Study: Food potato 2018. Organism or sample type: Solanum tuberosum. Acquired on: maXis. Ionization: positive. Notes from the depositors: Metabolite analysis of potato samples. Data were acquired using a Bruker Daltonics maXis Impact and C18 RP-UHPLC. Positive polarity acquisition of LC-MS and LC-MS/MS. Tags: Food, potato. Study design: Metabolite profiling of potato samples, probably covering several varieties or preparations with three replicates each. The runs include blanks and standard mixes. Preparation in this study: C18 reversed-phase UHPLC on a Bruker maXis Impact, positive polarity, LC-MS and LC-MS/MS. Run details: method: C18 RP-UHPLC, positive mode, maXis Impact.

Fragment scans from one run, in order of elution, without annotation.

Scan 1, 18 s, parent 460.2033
strong (>30%): 118.086 268.946
medium (5-30%): 72.082 119.090 147.113 157.012 164.936 270.944
weak (<5%): 150.057 178.951 188.936 215.019 250.935 269.949

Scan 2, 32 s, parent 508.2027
strong (>30%): 120.081 166.086
medium (5-30%): 116.069 121.082 149.058 167.089 185.093 196.063 228.094 326.137
weak (<5%): 163.038 195.076 197.066 230.111

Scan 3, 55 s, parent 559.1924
strong (>30%): 188.070
medium (5-30%): 146.060 189.074 205.097
weak (<5%): 132.081 144.080 159.092 163.038 190.076 206.100

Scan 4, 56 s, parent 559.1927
strong (>30%): 188.070
medium (5-30%): 146.059 189.074 205.097
weak (<5%): 132.081 144.080 147.063 159.092 163.038 206.100

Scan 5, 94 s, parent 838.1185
strong (>30%): 622.029
medium (5-30%): 144.080 217.097 623.031
weak (<5%): 145.084 218.100 540.008 624.034

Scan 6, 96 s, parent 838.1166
strong (>30%): 622.029
medium (5-30%): 144.081 217.097 623.033
weak (<5%): 145.082 218.100 539.997 622.166 624.031

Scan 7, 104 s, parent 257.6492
strong (>30%): 170.060
medium (5-30%): 123.043 142.065 188.071
weak (<5%): 84.083 115.054 118.064 140.049 144.078 145.076 160.076 165.060 171.060

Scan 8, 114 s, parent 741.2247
strong (>30%): 271.060
medium (5-30%): 272.064 433.115 579.172 741.221
weak (<5%): 273.065 301.078 434.116 580.172 581.177

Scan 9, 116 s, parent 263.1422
strong (>30%): 123.044 145.028 177.054
medium (5-30%): 112.112 117.034 149.059 170.059 178.058 222.113
weak (<5%): 89.040 142.066 146.029 165.054 188.069

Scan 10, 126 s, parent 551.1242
strong (>30%): 163.038
medium (5-30%): 145.029 164.041 273.027 393.051 411.060 429.070
weak (<5%): 135.045 213.007 249.029 374.075 387.059 405.073 430.071

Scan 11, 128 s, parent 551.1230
strong (>30%): 163.038
medium (5-30%): 135.044 145.027 164.041 273.028 393.048 411.062 429.072
weak (<5%): 231.019 249.027 341.057 387.059 405.072 412.065

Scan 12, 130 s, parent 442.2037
strong (>30%): 163.039
medium (5-30%): 123.044 129.139 135.044 162.056 164.041 222.113 255.016 293.187 294.061 367.271 368.274
weak (<5%): 112.111 220.101

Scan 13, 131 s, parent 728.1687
strong (>30%): 163.039 377.085
medium (5-30%): 164.042 355.102
weak (<5%): 135.045 165.043 356.106 359.072 378.089 429.072 585.115

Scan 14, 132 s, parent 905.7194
strong (>30%): 163.039 747.144
medium (5-30%): 164.042 301.068 374.076 551.125 585.113 748.147
weak (<5%): 355.106 411.061 429.069 551.618 567.102 749.146

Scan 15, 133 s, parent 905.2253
strong (>30%): 163.039 747.145
medium (5-30%): 164.043 374.075 551.125 585.115 748.148
weak (<5%): 429.072 551.619 552.126 555.076 573.092 749.156 765.158

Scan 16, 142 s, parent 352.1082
strong (>30%): 163.039
medium (5-30%): 135.044 145.028
weak (<5%): 107.051 117.033 164.042

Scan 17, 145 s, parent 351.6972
strong (>30%): 163.039
medium (5-30%): 135.043 145.027
weak (<5%): 117.034 129.101 136.061 164.044 169.134 181.050

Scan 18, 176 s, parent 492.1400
strong (>30%): 147.043
medium (5-30%): 148.048 187.072 204.096 293.102
weak (<5%): 83.049 86.097 111.043 130.049 147.076 165.055 170.046 257.082 294.106

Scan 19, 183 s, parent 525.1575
strong (>30%): 525.157
medium (5-30%): 147.040 177.056 271.060 283.061
weak (<5%): 120.078 121.029 129.099 145.029 231.048 244.129 295.051 439.096

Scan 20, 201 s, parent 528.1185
strong (>30%): 271.059
medium (5-30%): 72.081 136.080 147.043 272.063 295.052 321.065

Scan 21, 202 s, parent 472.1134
strong (>30%): 147.043 254.046 345.028 363.038
medium (5-30%): 121.028 185.012 203.022 257.032 271.060 295.049 327.016 346.035 349.063 367.071

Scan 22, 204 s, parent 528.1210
strong (>30%): 271.060
medium (5-30%): 120.082 147.044 159.093 185.011 253.038 272.062 295.047 321.066 349.062 367.077 391.101 399.037 493.106

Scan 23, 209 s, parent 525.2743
strong (>30%): 136.075 173.092 343.702
medium (5-30%): 183.149 197.102 201.087 211.142 271.063 295.176 295.683 344.206 379.207 442.279 492.295

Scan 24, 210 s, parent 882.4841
strong (>30%): 271.060 882.486
medium (5-30%): 147.044 272.063 293.102 433.114 725.210
weak (<5%): 121.028 148.051 294.105 417.142 434.118 726.209 880.465

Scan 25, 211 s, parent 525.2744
strong (>30%): 136.075 173.091 201.087
medium (5-30%): 70.066 102.054 119.048 137.075 151.075 295.175 309.109 310.114 343.702 344.204 442.279

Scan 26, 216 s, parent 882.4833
strong (>30%): 271.060 882.484
medium (5-30%): 272.063 433.113 725.208
weak (<5%): 147.045 293.106 726.215 864.467 866.492 867.490 878.451 879.460 880.467

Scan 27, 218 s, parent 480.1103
strong (>30%): 121.028 147.044 237.028
medium (5-30%): 148.049 185.012 201.007 203.023 219.017 257.031 335.046 349.060 367.067 385.047 403.054

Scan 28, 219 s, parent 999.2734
strong (>30%): 293.102 383.077
medium (5-30%): 147.044 271.061 294.105 384.079 545.129
weak (<5%): 148.046 213.090 337.070 355.081 365.067 385.082 546.133

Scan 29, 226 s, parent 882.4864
strong (>30%): 882.484
medium (5-30%): 271.061 723.433 879.458 880.460
weak (<5%): 147.066 213.164 249.101 272.064 433.114 724.438 725.211 870.531 878.455

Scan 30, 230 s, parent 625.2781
strong (>30%): 622.029
medium (5-30%): 477.990 540.006 623.031
weak (<5%): 331.955 351.960 393.971 413.979 415.973 455.987 457.979 475.993 541.009 558.017

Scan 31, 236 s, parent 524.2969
strong (>30%): 398.342
medium (5-30%): 85.029 129.055 399.346
weak (<5%): 91.039 97.030 127.039 145.051 147.064 163.059 396.328 400.351 445.743 453.739

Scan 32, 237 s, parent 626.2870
strong (>30%): 623.031
medium (5-30%): 85.029 145.048 255.211 261.030 279.038 292.170 383.332 384.338 399.081 541.008 624.035 626.285
weak (<5%): 231.018

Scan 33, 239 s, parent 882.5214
strong (>30%): 882.521
weak (<5%): 271.061 866.495 868.503 869.512

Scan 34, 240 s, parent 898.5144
strong (>30%): 868.504 869.511
medium (5-30%): 147.065 380.332 398.343 870.510 890.486 891.492 898.515
weak (<5%): 129.053 309.117 399.344 871.512 892.504

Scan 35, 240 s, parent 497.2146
strong (>30%): 86.099 118.085 132.101 398.339
medium (5-30%): 399.345 445.750

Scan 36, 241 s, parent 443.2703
strong (>30%): 398.342 399.345
weak (<5%): 71.051 85.029 129.054 147.065 400.350

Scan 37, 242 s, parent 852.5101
strong (>30%): 852.512
medium (5-30%): 850.495

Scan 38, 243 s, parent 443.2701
strong (>30%): 398.342
medium (5-30%): 85.028 399.346
weak (<5%): 97.028 98.095 129.056 145.048 147.064 400.349

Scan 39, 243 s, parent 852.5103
strong (>30%): 852.512
weak (<5%): 850.495

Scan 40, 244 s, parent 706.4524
strong (>30%): 706.452

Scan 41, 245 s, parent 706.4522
strong (>30%): 706.452

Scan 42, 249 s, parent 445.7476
strong (>30%): 398.342 399.345
medium (5-30%): 85.030 129.054 445.748

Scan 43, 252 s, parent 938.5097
strong (>30%): 938.510
weak (<5%): 894.521 895.523 896.526 936.494

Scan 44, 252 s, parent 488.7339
strong (>30%): 308.680 317.685 398.342
medium (5-30%): 219.018 237.029 299.675 309.184 318.184 329.688 342.690 399.343 408.712 440.357 448.739

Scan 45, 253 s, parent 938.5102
strong (>30%): 938.510
medium (5-30%): 894.521
weak (<5%): 398.342 895.522 896.527

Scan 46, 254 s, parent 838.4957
strong (>30%): 838.494

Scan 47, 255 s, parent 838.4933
strong (>30%): 838.495
weak (<5%): 838.277

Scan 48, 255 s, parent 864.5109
strong (>30%): 864.510
medium (5-30%): 862.490

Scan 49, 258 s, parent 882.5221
strong (>30%): 882.521
medium (5-30%): 880.502
weak (<5%): 271.061 623.035

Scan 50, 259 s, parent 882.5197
strong (>30%): 882.521
medium (5-30%): 271.059 880.494
weak (<5%): 147.065 253.192 426.306 725.210 852.473

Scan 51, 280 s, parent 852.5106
strong (>30%): 852.511
weak (<5%): 116.068 136.073 217.137 263.143 324.220 455.320 850.490

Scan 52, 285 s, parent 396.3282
strong (>30%): 396.327
weak (<5%): 159.109

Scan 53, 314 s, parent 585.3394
strong (>30%): 216.123 585.336
medium (5-30%): 123.116 159.065 176.091 202.105 217.130 242.139

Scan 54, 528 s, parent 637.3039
strong (>30%): 637.305
medium (5-30%): 449.151 581.242
weak (<5%): 147.113 159.080 271.203 295.108 337.027 393.093 450.154 582.247

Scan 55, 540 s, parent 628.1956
strong (>30%): 223.064 285.010 299.062 355.070 356.072
medium (5-30%): 225.044 267.000 281.051 300.063 357.069 359.028 360.029 371.103 372.103

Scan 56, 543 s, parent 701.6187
strong (>30%): 384.328 401.353 665.599
medium (5-30%): 355.303 385.328 402.357 666.600
weak (<5%): 105.069 131.086 187.151 367.301 386.335 403.367 667.604

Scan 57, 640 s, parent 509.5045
strong (>30%): 254.247 282.281
medium (5-30%): 226.217 243.240 253.262 255.249 271.276 281.296 283.281 299.308 300.309 310.310 311.312 509.505

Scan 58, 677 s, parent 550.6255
strong (>30%): 550.629
